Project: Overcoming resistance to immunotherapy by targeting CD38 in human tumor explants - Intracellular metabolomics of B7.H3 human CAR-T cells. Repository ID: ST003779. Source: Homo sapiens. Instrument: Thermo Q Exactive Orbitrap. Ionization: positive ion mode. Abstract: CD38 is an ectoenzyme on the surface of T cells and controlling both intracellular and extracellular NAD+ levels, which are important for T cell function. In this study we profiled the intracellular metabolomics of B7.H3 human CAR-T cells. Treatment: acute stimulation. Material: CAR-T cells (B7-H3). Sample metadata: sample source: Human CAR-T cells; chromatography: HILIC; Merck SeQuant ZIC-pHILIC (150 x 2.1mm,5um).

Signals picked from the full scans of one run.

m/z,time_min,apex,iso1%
190.119,10.36,8.2e5,-
206.114,10.36,6.6e5,-
274.140,10.36,4.0e5,-
652.053,10.36,2.7e5,-
320.109,10.38,1.7e6,15
198.040,10.38,5.4e5,-
212.056,10.39,4.8e5,-
245.077,10.39,3.9e5,-
303.083,10.43,2.0e6,12
191.067,10.43,1.3e6,-
212.103,10.43,5.1e5,-
155.107,10.43,4.3e5,-
428.085,10.43,2.5e5,-
244.093,10.45,8.8e5,-
262.103,10.45,7.5e5,-
173.056,10.45,5.2e5,-
289.067,10.45,4.1e5,-
314.135,10.45,3.5e5,-
266.134,10.45,2.6e5,-
122.081,10.45,2.6e5,-
295.114,10.47,8.2e5,-
351.044,10.47,7.7e5,15
386.120,10.47,6.4e5,19
146.981,10.47,5.8e5,-
174.998,10.47,5.7e5,-
247.093,10.47,4.9e5,-
360.102,10.47,4.4e5,-
156.987,10.47,3.7e5,-
469.019,10.47,2.9e5,-
182.045,10.47,2.8e5,-
255.009,10.49,1.2e6,-
285.072,10.49,1.2e6,15
329.062,10.49,8.5e5,-
258.061,10.49,5.4e5,-
451.008,10.49,4.9e5,-
236.998,10.49,4.5e5,-
213.048,10.49,3.7e5,-
332.045,10.49,3.0e5,-
155.045,10.49,2.9e5,-
272.088,10.49,2.6e5,-
